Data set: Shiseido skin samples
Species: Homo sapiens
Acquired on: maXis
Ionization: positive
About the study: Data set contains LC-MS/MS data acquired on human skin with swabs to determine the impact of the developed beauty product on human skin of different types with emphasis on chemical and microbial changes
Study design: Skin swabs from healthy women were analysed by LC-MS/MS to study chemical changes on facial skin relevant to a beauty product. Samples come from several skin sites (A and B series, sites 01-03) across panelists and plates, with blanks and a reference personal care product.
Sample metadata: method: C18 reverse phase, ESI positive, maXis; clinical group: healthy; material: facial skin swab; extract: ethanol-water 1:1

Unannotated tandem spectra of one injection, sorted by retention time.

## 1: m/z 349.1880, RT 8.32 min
productMz = [320.909, 284.812, 279.903, 245.078]
rel_int = [48, 100, 67, 89]

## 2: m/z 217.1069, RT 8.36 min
productMz = [217.107, 215.040, 200.922, 80.859]
rel_int = [100, 6, 23, 3]

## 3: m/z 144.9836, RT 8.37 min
productMz = [144.986, 131.962, 121.967]
rel_int = [57, 27, 100]

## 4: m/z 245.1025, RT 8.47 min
productMz = [242.925, 238.919, 203.001, 198.976]
rel_int = [100, 93, 65, 100]

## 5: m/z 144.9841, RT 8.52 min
productMz = [121.965, 102.970]
rel_int = [100, 23]

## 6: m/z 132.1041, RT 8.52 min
productMz = [132.107, 111.018, 86.096]
rel_int = [100, 29, 51]

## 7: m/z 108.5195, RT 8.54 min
productMz = [99.514]
rel_int = [100]

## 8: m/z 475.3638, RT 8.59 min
productMz = [475.358, 458.771, 430.821, 429.285, 416.847, 384.778, 329.116, 320.879, 308.122, 306.856, 302.883, 270.950, 200.929, 140.063]
rel_int = [100, 20, 20, 15, 23, 30, 27, 20, 14, 15, 23, 23, 16, 25]

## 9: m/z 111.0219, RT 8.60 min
productMz = [95.075]
rel_int = [100]

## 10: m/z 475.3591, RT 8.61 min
productMz = [475.359, 473.325, 458.824, 430.825, 405.995, 384.865, 344.821, 322.833, 289.078, 235.184]
rel_int = [100, 21, 8, 17, 6, 18, 14, 8, 11, 18]

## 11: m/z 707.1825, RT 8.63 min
productMz = [704.722, 672.435, 649.511, 636.731, 592.736, 532.774, 523.279, 459.860, 456.265, 438.982, 434.850, 385.178, 371.241, 329.191]
rel_int = [85, 81, 100, 72, 69, 66, 85, 72, 82, 87, 70, 79, 85, 80]

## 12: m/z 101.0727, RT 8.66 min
productMz = [101.073]
rel_int = [100]

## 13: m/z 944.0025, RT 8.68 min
productMz = [927.149, 912.364, 876.609, 849.455, 784.687, 596.739, 538.275, 311.226, 213.165, 197.082, 180.915, 168.148, 115.115, 95.094]
rel_int = [75, 87, 56, 59, 62, 77, 58, 55, 73, 100, 82, 54, 56, 76]

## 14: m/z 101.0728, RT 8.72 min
productMz = [101.072, 97.028]
rel_int = [100, 11]

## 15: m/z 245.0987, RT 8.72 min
productMz = [245.099, 219.109, 210.927, 186.081, 176.924, 176.045, 158.898, 124.089]
rel_int = [100, 11, 16, 3, 10, 13, 13, 13]

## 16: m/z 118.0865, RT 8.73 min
productMz = [118.087, 117.065]
rel_int = [100, 26]

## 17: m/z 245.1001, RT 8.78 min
productMz = [245.098, 188.085, 125.033, 124.090, 107.969]
rel_int = [100, 14, 20, 21, 12]

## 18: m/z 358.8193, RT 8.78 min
productMz = [343.131, 338.869, 311.215, 280.897, 240.923, 190.907, 190.875]
rel_int = [10, 100, 28, 39, 39, 45, 30]

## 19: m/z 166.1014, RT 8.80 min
productMz = [166.099, 164.087, 148.089, 147.098, 125.082, 86.060]
rel_int = [100, 30, 38, 32, 32, 47]

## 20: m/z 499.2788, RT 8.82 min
productMz = [496.189, 458.760, 436.862, 404.848, 362.928, 360.965, 333.002, 322.867, 299.116, 284.838, 272.013, 268.836, 226.947, 135.119]
rel_int = [71, 68, 52, 80, 88, 55, 100, 92, 48, 92, 62, 63, 84, 49]

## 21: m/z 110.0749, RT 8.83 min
productMz = [110.073, 106.402, 99.505]
rel_int = [100, 5, 30]

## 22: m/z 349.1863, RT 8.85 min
productMz = [349.182, 347.186, 332.265, 278.907, 217.148, 179.877, 135.002]
rel_int = [100, 10, 7, 14, 7, 11, 13]

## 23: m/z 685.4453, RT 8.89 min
productMz = [667.597, 638.714, 632.407, 609.410, 596.637, 591.734, 583.897, 560.516, 496.274, 322.866, 308.867, 284.814, 282.278, 239.089]
rel_int = [92, 69, 90, 81, 71, 66, 69, 98, 100, 76, 98, 77, 98, 99]

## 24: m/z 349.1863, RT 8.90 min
productMz = [349.185, 347.165, 334.128, 302.809, 300.889, 286.981, 163.908]
rel_int = [100, 11, 8, 5, 4, 4, 9]

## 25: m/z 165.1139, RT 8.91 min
productMz = [165.114, 147.075]
rel_int = [100, 19]

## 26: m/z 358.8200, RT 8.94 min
productMz = [357.229, 357.183, 338.873, 335.133, 208.907, 190.901, 184.891, 162.055]
rel_int = [97, 54, 100, 58, 14, 74, 37, 63]

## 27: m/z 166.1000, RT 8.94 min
productMz = [166.096, 154.970, 125.098, 125.082, 107.059]
rel_int = [100, 8, 23, 24, 12]

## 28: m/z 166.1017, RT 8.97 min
productMz = [148.087, 124.086, 80.949]
rel_int = [66, 72, 100]

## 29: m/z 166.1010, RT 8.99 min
productMz = [166.103, 149.084, 125.107, 124.086]
rel_int = [77, 48, 24, 100]

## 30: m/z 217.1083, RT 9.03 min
productMz = [217.105, 200.930, 194.232, 160.086, 150.937]
rel_int = [100, 4, 2, 9, 5]

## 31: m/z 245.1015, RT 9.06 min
productMz = [245.099, 229.101, 189.098, 141.070]
rel_int = [100, 30, 16, 9]

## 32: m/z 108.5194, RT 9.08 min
productMz = [108.081]
rel_int = [100]

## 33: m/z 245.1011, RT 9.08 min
productMz = [245.101, 226.213, 207.125, 206.139, 200.855, 189.118, 148.088]
rel_int = [100, 19, 19, 38, 11, 34, 33]

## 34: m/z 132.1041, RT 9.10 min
productMz = [108.518, 86.095]
rel_int = [100, 81]

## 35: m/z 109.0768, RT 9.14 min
productMz = [109.077, 93.044]
rel_int = [100, 14]

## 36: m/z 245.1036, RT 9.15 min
productMz = [245.100, 218.914, 163.101, 158.955, 124.096, 107.970]
rel_int = [100, 4, 20, 16, 21, 18]

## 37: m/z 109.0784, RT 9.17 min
productMz = [109.140, 109.076, 109.007, 108.083]
rel_int = [3, 100, 14, 15]

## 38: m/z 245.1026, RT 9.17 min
productMz = [245.100, 203.092, 162.101, 90.978]
rel_int = [100, 20, 11, 16]

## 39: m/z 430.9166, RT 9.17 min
productMz = [429.320, 429.146, 368.874, 357.242, 305.162, 300.886, 294.937, 278.908, 226.949, 184.883, 176.980, 149.078, 91.006, 90.979]
rel_int = [30, 30, 22, 21, 29, 26, 38, 35, 100, 21, 36, 35, 26, 46]

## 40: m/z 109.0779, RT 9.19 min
productMz = [109.075, 108.056]
rel_int = [100, 22]

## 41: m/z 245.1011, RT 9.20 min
productMz = [245.101, 227.978, 203.119, 192.100, 191.109, 176.973, 175.959, 160.078, 130.029, 124.089]
rel_int = [100, 42, 32, 35, 7, 30, 21, 29, 26, 91]

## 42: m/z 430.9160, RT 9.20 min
productMz = [429.287, 429.254, 403.849, 384.876, 383.204, 378.987, 362.170, 300.887, 296.872, 295.128, 294.932, 226.951, 222.901, 158.965]
rel_int = [47, 48, 40, 30, 36, 12, 52, 30, 33, 19, 26, 100, 52, 52]

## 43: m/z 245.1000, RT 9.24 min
productMz = [245.102, 187.070, 169.074, 149.110, 124.089, 107.964]
rel_int = [100, 14, 6, 19, 20, 8]

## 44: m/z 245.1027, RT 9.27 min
productMz = [245.103, 165.115, 158.963, 80.946]
rel_int = [100, 31, 18, 7]

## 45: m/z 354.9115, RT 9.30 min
productMz = [308.904, 300.887, 284.839, 222.907, 218.936, 218.058, 217.083, 172.093]
rel_int = [55, 51, 42, 65, 100, 41, 45, 56]

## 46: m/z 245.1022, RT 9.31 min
productMz = [245.100, 227.130, 194.980, 158.964]
rel_int = [100, 23, 21, 8]

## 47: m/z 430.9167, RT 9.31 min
productMz = [429.317, 429.283, 429.184, 428.860, 414.981, 369.883, 368.879, 340.899, 290.089, 278.893, 266.015, 226.949, 205.088, 158.960]
rel_int = [35, 39, 28, 44, 36, 42, 51, 34, 43, 28, 49, 100, 36, 41]

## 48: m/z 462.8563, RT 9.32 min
productMz = [461.286, 461.247, 400.859, 397.309, 392.972, 365.868, 350.896, 300.868, 294.944, 268.153, 265.862, 226.960, 158.990, 158.966]
rel_int = [33, 13, 28, 32, 28, 27, 4, 25, 23, 8, 33, 100, 6, 47]

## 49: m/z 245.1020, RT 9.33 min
productMz = [245.101, 217.133, 208.968, 162.961, 124.084, 107.970, 80.949]
rel_int = [100, 5, 32, 27, 48, 67, 44]

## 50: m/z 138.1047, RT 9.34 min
productMz = [138.122, 138.099, 138.053, 137.106, 137.070]
rel_int = [24, 100, 31, 44, 21]

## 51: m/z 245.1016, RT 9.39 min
productMz = [245.105, 206.117, 197.987, 165.113, 162.909]
rel_int = [100, 29, 5, 21, 20]

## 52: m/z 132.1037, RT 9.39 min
productMz = [132.106, 109.023, 86.096]
rel_int = [100, 9, 34]

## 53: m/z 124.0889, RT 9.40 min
productMz = [124.088, 84.061]
rel_int = [100, 2]

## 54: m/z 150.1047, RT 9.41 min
productMz = [150.104, 109.075, 92.048]
rel_int = [100, 25, 23]

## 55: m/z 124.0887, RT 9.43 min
productMz = [124.087, 124.037, 124.011, 123.965, 123.092, 122.959]
rel_int = [100, 4, 1, 2, 10, 1]

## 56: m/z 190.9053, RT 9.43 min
productMz = [132.989, 97.041]
rel_int = [100, 11]

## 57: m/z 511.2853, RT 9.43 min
productMz = [511.282, 496.415, 494.473, 470.377, 352.844, 320.857, 304.980, 287.178, 275.951, 160.948, 160.930, 144.935, 143.933, 142.938]
rel_int = [38, 8, 7, 8, 10, 7, 11, 7, 7, 13, 7, 9, 10, 100]

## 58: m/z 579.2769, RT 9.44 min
productMz = [533.820, 530.800, 513.241, 512.894, 398.898, 373.165, 322.865, 284.843, 262.888, 240.914, 210.932, 193.049, 164.922, 142.938]
rel_int = [6, 7, 6, 7, 6, 8, 8, 8, 7, 8, 6, 8, 100, 7]

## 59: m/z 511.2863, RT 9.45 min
productMz = [511.284, 497.875, 469.364, 464.998, 450.814, 440.999, 421.785, 373.156, 304.851, 179.959, 160.953, 158.967, 150.108, 142.939]
rel_int = [14, 4, 6, 4, 4, 5, 4, 5, 5, 4, 19, 5, 4, 100]

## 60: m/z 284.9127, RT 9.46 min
productMz = [240.919, 234.931, 227.242, 220.054, 216.924, 106.055, 80.946]
rel_int = [100, 5, 17, 15, 21, 25, 24]

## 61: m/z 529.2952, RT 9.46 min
productMz = [526.393, 512.981, 512.294, 511.277, 465.761, 393.202, 362.933, 226.949, 218.934, 142.938]
rel_int = [25, 7, 20, 65, 10, 16, 18, 15, 13, 100]

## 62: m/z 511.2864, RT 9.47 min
productMz = [511.283, 448.805, 445.134, 422.793, 418.801, 362.829, 305.148, 304.850, 287.176, 160.949, 144.940, 142.973, 142.939, 134.012]
rel_int = [17, 6, 8, 9, 7, 6, 6, 6, 9, 17, 6, 7, 100, 8]

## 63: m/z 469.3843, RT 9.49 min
productMz = [467.246, 450.940, 441.828, 422.794, 408.899, 364.823, 344.815, 303.855, 287.176, 216.912, 137.074]
rel_int = [49, 67, 37, 100, 31, 54, 50, 45, 85, 39, 20]

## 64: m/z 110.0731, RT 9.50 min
productMz = [110.069, 109.079]
rel_int = [100, 87]

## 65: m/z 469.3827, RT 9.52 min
productMz = [469.380, 467.385, 467.250, 422.795, 404.781, 353.835, 334.012, 299.132, 298.286, 288.359, 266.147, 224.912, 200.923, 132.984]
rel_int = [100, 13, 13, 37, 25, 19, 16, 17, 14, 21, 15, 13, 19, 21]

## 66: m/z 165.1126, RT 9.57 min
productMz = [148.082, 124.109, 118.950, 82.025, 80.952]
rel_int = [46, 79, 76, 100, 52]

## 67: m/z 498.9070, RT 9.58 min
productMz = [496.981, 496.432, 465.753, 390.918, 363.921, 335.692, 322.865, 317.188, 277.282, 226.956, 163.113, 158.970]
rel_int = [10, 12, 19, 11, 6, 5, 21, 11, 13, 100, 24, 19]

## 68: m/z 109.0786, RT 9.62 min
productMz = [109.080, 109.013, 108.296]
rel_int = [100, 13, 24]

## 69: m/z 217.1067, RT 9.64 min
productMz = [217.104, 82.949]
rel_int = [100, 11]

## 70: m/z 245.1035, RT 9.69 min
productMz = [201.139, 163.082, 158.959, 107.966]
rel_int = [100, 27, 76, 71]

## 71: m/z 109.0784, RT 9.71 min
productMz = [109.099, 109.076]
rel_int = [20, 100]

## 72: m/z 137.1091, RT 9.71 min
productMz = [137.109, 136.087]
rel_int = [100, 65]

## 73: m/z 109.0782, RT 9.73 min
productMz = [109.076, 83.055]
rel_int = [100, 11]

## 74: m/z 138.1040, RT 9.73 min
productMz = [138.103, 137.150, 137.109]
rel_int = [93, 17, 100]

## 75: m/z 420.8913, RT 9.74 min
productMz = [376.889, 352.796, 308.902, 262.894, 256.960, 227.034, 226.951, 222.912, 218.932, 216.922, 181.961, 158.964, 120.001, 90.980]
rel_int = [52, 39, 65, 41, 36, 41, 80, 41, 34, 100, 42, 46, 36, 49]

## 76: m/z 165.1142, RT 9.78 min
productMz = [157.008]
rel_int = [100]

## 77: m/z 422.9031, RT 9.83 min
productMz = [421.206, 376.888, 360.850, 360.761, 330.882, 288.844, 288.083, 286.930, 280.913, 240.919, 226.968, 222.911, 218.937, 216.921]
rel_int = [58, 100, 74, 51, 57, 35, 35, 41, 50, 87, 57, 74, 33, 55]

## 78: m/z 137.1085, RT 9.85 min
productMz = [137.106, 137.081, 136.086]
rel_int = [100, 15, 97]

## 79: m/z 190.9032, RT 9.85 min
productMz = [164.083, 148.089, 138.962]
rel_int = [71, 85, 100]

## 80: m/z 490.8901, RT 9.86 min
productMz = [489.300, 445.933, 445.013, 444.879, 381.814, 376.891, 362.932, 360.789, 322.871, 309.911, 308.913, 240.920, 222.909, 218.913]
rel_int = [38, 27, 18, 28, 17, 43, 18, 21, 28, 23, 47, 100, 17, 19]

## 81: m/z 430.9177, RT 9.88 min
productMz = [429.340, 429.272, 368.866, 322.865, 319.056, 300.877, 298.889, 294.935, 258.845, 226.997, 226.952, 222.901, 218.916, 158.965]
rel_int = [13, 11, 20, 10, 14, 16, 9, 26, 16, 10, 100, 11, 12, 44]

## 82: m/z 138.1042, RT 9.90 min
productMz = [138.088, 137.108]
rel_int = [82, 100]

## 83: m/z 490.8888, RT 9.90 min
productMz = [489.295, 416.878, 401.849, 398.874, 376.890, 312.884, 308.922, 278.903, 244.892, 242.919, 240.920, 226.954, 222.905, 184.889]
rel_int = [17, 16, 14, 14, 30, 15, 16, 16, 27, 15, 100, 26, 21, 15]

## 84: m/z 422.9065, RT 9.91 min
productMz = [376.892, 360.849, 343.075, 342.848, 338.873, 319.897, 310.902, 308.903, 296.928, 240.962, 240.917, 223.909, 222.908, 216.947]
rel_int = [18, 53, 23, 51, 20, 27, 25, 36, 26, 26, 100, 27, 93, 33]

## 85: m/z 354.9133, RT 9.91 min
productMz = [353.132, 338.868, 320.862, 310.906, 308.904, 301.885, 297.152, 286.980, 243.163, 241.919, 240.919, 222.911, 216.924, 202.924]
rel_int = [19, 25, 14, 11, 49, 13, 18, 23, 15, 40, 77, 100, 21, 13]

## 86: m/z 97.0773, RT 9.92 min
productMz = [97.095, 97.078]
rel_int = [17, 100]

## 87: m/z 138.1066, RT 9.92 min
productMz = [119.061]
rel_int = [100]

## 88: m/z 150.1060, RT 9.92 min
productMz = [150.104, 133.078, 82.939]
rel_int = [100, 15, 4]

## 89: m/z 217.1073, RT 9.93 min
productMz = [162.072]
rel_int = [100]

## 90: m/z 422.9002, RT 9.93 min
productMz = [360.851, 359.848, 330.886, 321.152, 308.905, 282.907, 280.907, 252.842, 244.881, 242.915, 240.919, 226.951, 222.908, 216.925]
rel_int = [51, 31, 42, 23, 99, 19, 18, 29, 18, 28, 90, 38, 100, 20]

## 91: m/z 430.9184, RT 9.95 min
productMz = [412.872, 403.844, 400.838, 372.869, 341.831, 302.848, 292.800, 262.982, 257.837, 226.952, 224.930, 216.123, 158.962, 158.930]
rel_int = [12, 12, 15, 19, 13, 15, 19, 16, 20, 100, 20, 12, 29, 19]
